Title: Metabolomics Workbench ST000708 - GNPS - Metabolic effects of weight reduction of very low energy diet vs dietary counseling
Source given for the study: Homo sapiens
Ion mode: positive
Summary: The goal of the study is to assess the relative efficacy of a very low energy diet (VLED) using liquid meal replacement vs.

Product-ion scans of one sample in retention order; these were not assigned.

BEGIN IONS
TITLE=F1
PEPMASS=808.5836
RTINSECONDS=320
184.073 121
540.476 56
625.520 32
643.412 10
649.512 17
664.464 86
664.501 17
723.540 411
726.556 21
749.482 23
749.525 32
790.484 15
790.568 160
808.578 999
END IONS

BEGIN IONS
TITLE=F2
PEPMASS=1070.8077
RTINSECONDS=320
518.499 6
691.031 7
701.584 28
720.532 63
724.541 63
863.503 54
1050.544 8
1050.981 17
1070.808 999
END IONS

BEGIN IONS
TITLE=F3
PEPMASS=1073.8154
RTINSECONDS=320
540.467 89
664.458 127
664.483 20
665.483 33
723.538 999
724.512 26
724.551 121
1016.813 41
1073.807 485
END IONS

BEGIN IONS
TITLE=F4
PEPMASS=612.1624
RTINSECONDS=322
207.031 101
223.062 155
267.000 54
281.049 683
297.081 311
299.060 87
326.974 28
355.070 667
356.077 34
357.066 29
371.111 42
487.047 31
595.136 147
612.168 999
END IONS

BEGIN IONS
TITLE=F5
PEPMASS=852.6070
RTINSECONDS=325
184.073 119
793.534 36
834.600 698
852.608 999
END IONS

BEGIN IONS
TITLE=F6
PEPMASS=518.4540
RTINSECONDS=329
88.113 202
375.260 50
431.358 214
518.462 999
END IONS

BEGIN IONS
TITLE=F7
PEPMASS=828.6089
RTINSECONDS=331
184.073 185
810.599 999
828.607 735
END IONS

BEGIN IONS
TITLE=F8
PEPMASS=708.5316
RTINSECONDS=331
88.115 13
280.267 32
387.285 13
488.444 14
488.481 43
506.489 76
507.497 19
642.414 5
678.976 28
679.008 17
679.507 6
705.525 6
708.531 999
END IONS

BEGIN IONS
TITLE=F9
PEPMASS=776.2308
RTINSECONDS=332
223.062 52
266.997 67
281.049 183
297.083 61
341.015 149
355.068 386
371.098 450
429.087 194
445.118 202
503.108 135
593.449 260
717.446 217
741.189 152
776.230 999
END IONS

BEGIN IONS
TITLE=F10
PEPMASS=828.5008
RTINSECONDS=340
184.074 227
185.078 23
645.483 76
768.484 42
769.474 77
810.588 999
828.502 564
END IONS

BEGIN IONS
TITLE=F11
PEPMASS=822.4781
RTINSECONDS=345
184.073 999
579.586 244
762.502 280
762.555 140
763.467 140
763.480 210
763.500 912
763.530 421
780.572 709
792.506 572
END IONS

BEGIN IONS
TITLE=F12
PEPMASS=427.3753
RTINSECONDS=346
71.084 44
101.059 73
121.103 46
139.110 303
165.089 262
185.119 949
203.124 44
297.249 71
315.244 282
315.275 159
319.190 204
410.286 189
410.402 105
427.371 999
END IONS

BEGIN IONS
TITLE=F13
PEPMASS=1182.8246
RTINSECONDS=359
725.554 19
746.470 24
751.567 36
752.567 36
766.536 29
778.534 143
779.542 83
802.559 50
804.530 58
804.556 156
805.523 20
805.561 103
828.554 89
1182.822 999
END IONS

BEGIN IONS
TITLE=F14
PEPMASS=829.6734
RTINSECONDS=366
146.980 31
184.072 31
624.505 99
645.488 130
646.489 868
769.480 77
770.480 999
826.903 32
829.685 36
END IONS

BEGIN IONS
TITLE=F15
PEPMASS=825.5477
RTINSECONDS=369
184.073 35
478.258 19
478.329 116
550.333 103
550.372 22
623.505 57
642.514 19
642.568 19
697.442 20
712.274 22
785.463 25
806.567 119
807.582 17
825.547 999
END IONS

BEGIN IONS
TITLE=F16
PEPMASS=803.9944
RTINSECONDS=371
184.072 274
185.078 34
313.272 40
599.506 71
621.487 999
745.475 912
758.566 50
782.573 78
782.607 22
783.575 141
784.577 114
801.042 22
801.960 47
802.034 22
END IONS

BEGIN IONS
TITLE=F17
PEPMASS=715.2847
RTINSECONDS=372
184.072 929
574.485 999
574.511 214
END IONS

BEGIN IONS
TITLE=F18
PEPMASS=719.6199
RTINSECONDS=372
124.999 25
184.073 999
185.076 321
186.078 143
701.583 46
717.301 23
END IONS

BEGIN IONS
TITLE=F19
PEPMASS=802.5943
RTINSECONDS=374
184.072 123
185.075 7
478.338 13
526.343 11
528.348 8
758.535 7
782.518 6
782.543 7
782.570 110
784.579 8
799.997 8
802.586 999
END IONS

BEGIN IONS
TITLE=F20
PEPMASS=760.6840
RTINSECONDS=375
86.097 32
125.000 85
184.072 999
185.075 577
186.077 331
497.341 26
498.346 23
758.150 147
END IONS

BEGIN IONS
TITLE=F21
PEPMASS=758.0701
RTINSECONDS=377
86.097 33
125.000 84
184.072 999
184.961 41
185.167 22
496.338 63
502.321 32
575.500 24
756.150 184
END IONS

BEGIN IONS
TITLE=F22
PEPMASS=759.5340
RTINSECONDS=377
86.097 46
124.999 116
166.062 27
184.072 999
184.857 63
184.962 60
185.074 407
496.335 41
497.341 51
503.328 25
576.503 35
757.150 226
END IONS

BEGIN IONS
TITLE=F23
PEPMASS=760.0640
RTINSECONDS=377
124.999 46
184.073 999
185.076 244
186.077 44
757.151 25
758.148 21
END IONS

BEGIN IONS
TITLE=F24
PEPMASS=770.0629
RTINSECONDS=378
184.074 441
502.321 49
579.534 129
580.536 731
581.541 485
597.487 85
721.477 131
722.478 107
752.583 37
753.555 68
758.569 999
759.570 957
760.565 44
770.061 337
END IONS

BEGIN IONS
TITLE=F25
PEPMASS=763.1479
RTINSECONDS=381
184.072 999
185.077 385
186.078 513
187.081 154
188.083 54
575.510 63
580.532 59
622.477 45
622.502 45
720.456 71
758.551 89
760.583 84
761.093 56
763.143 56
END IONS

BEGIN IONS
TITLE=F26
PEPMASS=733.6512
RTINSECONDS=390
125.000 26
184.073 999
185.076 333
186.077 148
715.600 55
731.273 36
END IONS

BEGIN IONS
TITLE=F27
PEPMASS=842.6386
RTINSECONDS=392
184.073 107
784.583 999
842.636 278
END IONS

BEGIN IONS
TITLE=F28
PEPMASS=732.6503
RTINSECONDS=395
125.000 35
184.073 999
185.076 237
714.599 70
730.277 37
END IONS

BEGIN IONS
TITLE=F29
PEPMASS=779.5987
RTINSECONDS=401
478.330 34
479.329 8
504.344 49
505.336 7
523.327 6
577.517 17
596.535 115
638.422 8
651.439 16
720.529 182
739.474 7
765.470 6
768.589 9
779.596 999
END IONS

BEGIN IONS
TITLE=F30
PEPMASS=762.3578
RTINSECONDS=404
125.000 52
184.073 999
185.076 488
186.077 233
760.158 110
END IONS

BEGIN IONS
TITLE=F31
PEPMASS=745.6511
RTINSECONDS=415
184.073 580
603.536 69
604.539 999
743.242 23
END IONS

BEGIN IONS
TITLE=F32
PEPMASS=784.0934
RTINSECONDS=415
125.000 27
184.072 999
185.076 36
782.086 34
END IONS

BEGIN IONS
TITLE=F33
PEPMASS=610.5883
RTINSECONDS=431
59.064 106
283.261 36
311.257 52
313.255 29
313.271 44
337.272 47
338.275 79
339.283 46
369.339 32
369.358 32
575.492 416
592.556 137
593.519 61
610.585 999
END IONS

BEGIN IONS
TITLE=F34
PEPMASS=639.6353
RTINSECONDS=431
88.113 259
264.263 106
534.519 113
552.517 57
552.548 211
639.636 999
END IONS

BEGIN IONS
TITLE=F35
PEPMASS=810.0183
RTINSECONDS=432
184.070 999
626.574 114
651.517 58
750.490 62
750.556 78
750.567 62
750.585 101
775.530 95
785.583 119
785.615 111
785.654 183
786.625 64
807.622 186
807.997 89
END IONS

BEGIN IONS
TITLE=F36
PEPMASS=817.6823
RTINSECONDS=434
184.072 221
185.074 10
465.346 37
634.531 24
655.606 9
676.535 9
757.510 10
758.512 79
758.592 9
759.570 18
759.635 115
785.654 8
799.673 27
817.673 999
END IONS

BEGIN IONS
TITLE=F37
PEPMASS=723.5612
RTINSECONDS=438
579.535 63
580.534 241
581.539 180
582.544 999
723.562 868
END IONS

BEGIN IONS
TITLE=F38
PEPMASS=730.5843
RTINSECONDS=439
184.071 66
295.321 37
337.274 397
338.275 627
339.282 450
340.292 38
392.292 232
393.295 397
394.301 235
461.284 71
587.545 45
588.543 66
589.550 999
712.550 64
END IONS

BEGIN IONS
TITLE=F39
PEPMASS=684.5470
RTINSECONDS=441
147.122 98
311.244 122
311.264 126
337.275 686
341.022 136
363.283 230
387.273 152
387.288 226
467.368 149
624.345 195
649.486 249
649.516 999
649.546 228
667.536 974
END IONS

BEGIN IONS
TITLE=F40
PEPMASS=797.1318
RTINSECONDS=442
124.999 31
184.073 999
185.076 79
655.569 123
656.563 528
784.587 27
795.078 33
END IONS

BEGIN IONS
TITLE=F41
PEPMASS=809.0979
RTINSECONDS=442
184.073 775
504.340 138
624.570 152
625.564 776
626.565 143
626.591 128
748.565 268
749.534 208
749.576 541
750.510 281
750.592 120
751.525 213
784.582 527
809.104 999
END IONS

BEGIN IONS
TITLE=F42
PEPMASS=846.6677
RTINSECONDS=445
184.073 193
788.617 999
END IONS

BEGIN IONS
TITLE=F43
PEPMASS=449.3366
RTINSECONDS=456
59.061 89
59.067 69
59.078 41
162.941 59
162.955 31
222.015 93
307.197 31
354.390 45
410.308 79
410.784 48
419.313 999
419.809 61
426.660 25
449.336 431
END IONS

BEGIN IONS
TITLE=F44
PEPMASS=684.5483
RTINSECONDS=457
339.294 411
411.306 175
425.329 267
495.264 240
497.275 289
498.272 177
499.258 306
537.504 300
610.396 178
611.392 285
649.555 147
667.455 999
667.485 215
684.555 627
END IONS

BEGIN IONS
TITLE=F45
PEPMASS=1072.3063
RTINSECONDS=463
223.066 25
281.050 41
341.013 13
341.030 31
355.069 132
371.104 115
429.088 127
445.117 80
503.113 66
519.149 11
577.117 12
1037.263 90
1037.297 38
1072.308 999
END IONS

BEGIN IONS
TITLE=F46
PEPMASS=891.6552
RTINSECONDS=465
184.073 29
262.042 31
262.051 19
626.597 47
626.631 16
646.471 19
750.576 172
809.655 761
891.663 999
END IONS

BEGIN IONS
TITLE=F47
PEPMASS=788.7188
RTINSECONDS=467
125.000 41
184.073 999
185.076 282
770.660 115
786.149 87
END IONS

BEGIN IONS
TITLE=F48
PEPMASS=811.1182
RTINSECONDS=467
184.073 522
185.079 51
264.270 57
626.586 58
627.584 631
628.594 176
630.609 37
630.638 43
751.583 999
752.565 112
752.595 179
787.662 76
792.674 105
793.681 78
END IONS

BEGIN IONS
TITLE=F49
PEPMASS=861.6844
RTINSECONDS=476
184.075 9
678.617 103
802.517 5
802.601 172
802.685 7
803.709 8
810.649 7
811.660 6
831.632 6
831.653 11
835.652 10
835.670 7
836.663 14
861.675 999
END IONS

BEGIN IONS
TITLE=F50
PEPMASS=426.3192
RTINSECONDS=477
57.077 8
84.080 5
86.097 20
100.123 38
101.060 37
118.926 24
162.948 138
222.018 139
262.254 87
406.354 22
409.280 55
417.318 132
417.335 34
426.318 999
END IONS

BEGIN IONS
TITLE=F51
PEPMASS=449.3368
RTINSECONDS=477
59.062 999
419.339 183
428.829 185
END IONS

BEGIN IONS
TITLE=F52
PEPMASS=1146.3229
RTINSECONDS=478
221.085 10
266.998 11
281.053 26
341.018 29
355.071 104
371.104 106
429.087 77
445.122 77
503.111 32
651.146 9
1095.240 9
1111.292 82
1142.671 9
1146.324 999
END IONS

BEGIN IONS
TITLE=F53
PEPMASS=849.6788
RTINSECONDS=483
146.981 6
184.072 10
644.601 9
666.614 102
790.594 231
846.940 17
849.676 999
END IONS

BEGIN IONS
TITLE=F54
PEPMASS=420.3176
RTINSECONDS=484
86.096 53
118.919 50
149.021 46
150.027 37
162.947 120
264.270 49
295.184 52
297.005 105
312.997 67
325.038 165
367.330 58
403.337 46
411.306 332
420.320 999
END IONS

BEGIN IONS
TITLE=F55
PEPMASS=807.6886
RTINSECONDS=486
184.072 26
185.076 6
594.617 7
600.603 5
618.617 13
624.535 9
624.568 15
624.619 68
748.496 11
748.559 29
748.618 182
804.982 5
807.690 999
END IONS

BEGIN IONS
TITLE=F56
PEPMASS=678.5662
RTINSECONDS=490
184.074 55
369.342 41
379.281 83
381.287 72
381.331 42
383.307 126
407.305 87
435.353 67
489.375 107
517.441 97
573.486 77
580.552 58
661.576 41
678.566 999
END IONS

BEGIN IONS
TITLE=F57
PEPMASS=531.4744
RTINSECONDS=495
163.106 89
165.067 25
167.071 115
167.085 38
205.119 43
219.169 44
221.117 29
222.120 59
259.161 64
419.344 81
448.262 42
475.419 313
475.439 65
531.468 999
END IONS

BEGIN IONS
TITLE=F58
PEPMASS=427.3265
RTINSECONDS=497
139.104 13
162.947 169
184.073 19
185.117 36
185.128 15
222.023 32
240.031 8
264.271 89
322.203 48
418.324 145
427.326 999
END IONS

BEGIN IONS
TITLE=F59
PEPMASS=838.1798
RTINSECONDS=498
654.614 598
655.616 550
778.608 870
779.612 999
836.014 29
838.184 164
END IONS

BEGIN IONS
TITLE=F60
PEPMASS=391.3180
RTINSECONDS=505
71.087 28
113.132 28
149.023 999
167.033 121
261.149 21
279.158 78
END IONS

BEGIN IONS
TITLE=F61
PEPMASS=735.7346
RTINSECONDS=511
88.113 313
184.062 22
184.073 152
184.087 22
264.271 93
282.279 41
339.277 136
612.589 61
630.581 21
630.618 205
648.632 208
718.517 88
718.548 132
735.730 999
END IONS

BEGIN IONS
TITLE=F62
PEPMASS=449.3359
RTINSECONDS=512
59.063 999
234.224 73
334.205 88
343.032 44
366.234 229
428.829 198
432.439 149
END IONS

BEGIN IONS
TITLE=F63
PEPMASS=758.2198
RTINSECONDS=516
147.064 16
184.072 48
207.032 15
221.083 33
266.998 10
281.050 180
295.103 10
326.966 13
341.017 83
355.070 48
415.037 55
429.091 87
503.107 134
758.222 999
END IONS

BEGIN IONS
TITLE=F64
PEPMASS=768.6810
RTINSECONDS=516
88.113 167
184.073 84
282.279 21
310.311 119
361.268 49
495.390 23
509.432 47
579.509 20
579.537 21
627.503 32
627.540 55
750.520 17
766.232 17
768.680 999
END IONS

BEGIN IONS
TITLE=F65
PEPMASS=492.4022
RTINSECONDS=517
102.128 999
149.022 49
307.105 148
325.219 22
363.151 28
363.172 142
411.090 63
419.234 138
419.250 75
475.258 54
475.296 250
475.324 36
475.420 27
492.403 437
END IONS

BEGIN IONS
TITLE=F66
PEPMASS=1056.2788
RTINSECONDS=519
266.996 15
281.051 32
297.083 10
341.020 41
355.067 113
371.100 154
429.088 69
445.121 92
503.100 8
503.116 7
519.137 21
1056.271 999
END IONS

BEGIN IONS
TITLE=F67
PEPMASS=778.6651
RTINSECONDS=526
100.111 53
221.048 65
237.048 25
310.310 28
461.294 31
473.323 121
479.305 20
489.328 26
701.530 12
713.576 37
725.627 59
743.619 480
761.646 49
778.670 999
END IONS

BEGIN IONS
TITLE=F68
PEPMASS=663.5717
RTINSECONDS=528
262.253 102
263.251 72
277.213 21
281.263 24
367.336 28
369.350 160
407.363 25
495.269 23
549.459 27
607.399 38
645.547 54
645.567 44
645.634 685
663.563 999
END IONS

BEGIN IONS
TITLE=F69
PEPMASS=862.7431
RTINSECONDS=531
243.207 21
261.224 69
545.458 62
547.471 54
549.491 185
551.491 21
571.461 35
571.486 38
573.485 73
599.501 140
809.704 61
827.706 999
845.725 25
862.733 928
END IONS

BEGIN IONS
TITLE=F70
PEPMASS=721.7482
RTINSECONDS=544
59.064 218
175.153 101
318.216 111
335.222 114
369.352 940
370.356 999
370.389 107
397.282 97
580.541 360
686.549 105
686.622 109
704.551 110
704.589 193
721.750 181
END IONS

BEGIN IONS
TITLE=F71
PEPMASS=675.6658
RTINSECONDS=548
360.352 202
640.629 999
658.642 22
675.664 137
END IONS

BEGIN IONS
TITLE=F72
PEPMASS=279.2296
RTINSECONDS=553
67.056 30
77.043 26
98.977 626
121.028 64
149.022 999
158.996 332
159.032 432
159.054 23
173.051 64
201.045 383
205.089 86
219.054 98
219.092 123
279.233 154
END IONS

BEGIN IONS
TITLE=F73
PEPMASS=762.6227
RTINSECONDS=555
184.073 120
463.375 48
465.393 231
467.408 48
489.390 50
491.410 136
517.432 36
519.443 125
545.455 81
573.486 138
601.518 46
680.620 999
702.603 57
745.628 48
END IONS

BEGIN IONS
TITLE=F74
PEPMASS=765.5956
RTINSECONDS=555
88.114 32
100.111 36
467.396 52
493.420 49
494.424 18
575.500 24
580.516 22
580.536 29
580.554 22
624.478 30
664.633 39
680.624 719
683.636 68
765.595 999
END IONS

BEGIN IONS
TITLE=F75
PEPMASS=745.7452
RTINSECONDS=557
88.078 34
88.113 494
184.071 52
319.236 15
573.491 13
598.480 28
604.524 69
680.628 29
687.534 52
687.565 217
687.600 44
701.607 15
727.629 38
745.742 999
END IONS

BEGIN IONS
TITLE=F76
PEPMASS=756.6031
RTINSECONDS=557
184.071 20
337.242 165
355.255 5
369.351 8
397.289 8
397.306 5
416.310 10
687.582 6
696.585 268
756.605 999
END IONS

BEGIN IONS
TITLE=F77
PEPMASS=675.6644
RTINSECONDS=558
360.352 144
640.629 999
658.640 28
675.666 119
END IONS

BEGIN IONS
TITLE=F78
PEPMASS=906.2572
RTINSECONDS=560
207.034 11
221.084 30
281.052 45
295.099 13
341.016 49
355.070 105
415.028 8
429.089 182
503.106 25
577.133 11
606.485 10
649.517 10
650.525 10
906.261 999
END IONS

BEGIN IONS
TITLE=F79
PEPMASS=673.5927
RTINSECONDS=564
147.117 29
149.133 13
161.132 25
175.148 26
189.171 13
203.180 15
215.178 15
243.215 17
257.225 17
305.248 75
367.339 103
369.352 628
673.591 999
END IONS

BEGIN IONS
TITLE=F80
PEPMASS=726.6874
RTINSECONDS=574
239.237 24
439.378 197
453.395 867
467.407 999
481.424 746
495.442 168
509.455 650
523.475 101
537.484 870
551.503 25
565.524 23
END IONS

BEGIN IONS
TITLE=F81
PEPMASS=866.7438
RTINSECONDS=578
261.223 60
519.438 55
545.454 190
547.471 99
551.502 152
569.454 565
571.471 999
573.487 510
593.514 290
595.471 537
597.489 263
599.506 135
831.687 91
849.697 881
END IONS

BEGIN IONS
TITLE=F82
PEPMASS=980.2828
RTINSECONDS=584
221.084 26
267.005 10
281.049 74
291.233 11
295.101 15
341.020 52
355.067 99
415.032 16
429.088 112
503.107 68
822.667 22
963.258 12
963.718 111
980.275 999
END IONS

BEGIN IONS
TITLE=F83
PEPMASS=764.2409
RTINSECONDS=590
102.130 383
184.075 216
467.402 153
491.431 549
547.471 414
579.515 384
579.539 999
623.508 265
END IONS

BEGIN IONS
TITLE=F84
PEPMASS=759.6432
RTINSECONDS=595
184.072 148
185.078 17
495.445 6
503.416 8
517.426 14
545.452 6
757.206 7
759.645 999
END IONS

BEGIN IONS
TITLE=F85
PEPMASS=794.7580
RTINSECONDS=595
493.420 135
494.428 182
495.438 721
496.445 366
497.447 342
520.442 263
521.452 999
523.469 498
548.472 178
549.485 958
551.493 170
576.510 157
577.515 528
579.526 204
END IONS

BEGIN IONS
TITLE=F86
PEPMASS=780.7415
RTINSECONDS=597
481.424 999
493.425 202
495.440 356
507.440 970
509.457 485
521.456 955
523.470 119
535.472 780
537.487 268
549.488 272
563.502 645
577.517 328
591.530 159
763.681 51
END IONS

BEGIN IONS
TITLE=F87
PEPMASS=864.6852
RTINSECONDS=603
88.112 762
197.079 33
549.486 202
551.493 48
551.519 25
561.496 39
575.489 55
575.514 34
577.515 999
584.561 30
591.504 98
605.554 70
832.662 29
862.014 46
END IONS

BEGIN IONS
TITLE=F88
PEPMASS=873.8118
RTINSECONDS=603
551.492 36
573.481 216
574.489 440
575.497 704
576.504 999
577.507 432
578.516 358
598.488 158
599.494 486
600.501 632
601.512 203
602.517 316
838.728 95
856.740 889
END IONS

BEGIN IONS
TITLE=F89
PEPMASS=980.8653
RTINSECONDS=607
102.129 999
281.048 193
291.233 337
369.350 95
626.530 82
655.502 169
675.519 128
945.860 253
963.710 978
963.739 51
963.777 102
END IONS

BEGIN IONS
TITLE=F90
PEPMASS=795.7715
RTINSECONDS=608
494.428 145
495.441 390
496.444 625
521.456 513
522.460 999
523.471 252
524.474 473
549.486 293
550.490 684
551.502 93
552.506 196
577.519 142
578.522 439
606.550 119
END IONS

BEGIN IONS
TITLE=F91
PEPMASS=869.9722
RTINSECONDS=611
102.107 210
102.130 210
495.458 927
523.471 119
549.504 488
573.491 125
575.502 999
595.502 254
605.611 128
782.577 582
787.706 292
851.813 456
851.869 304
853.707 304
END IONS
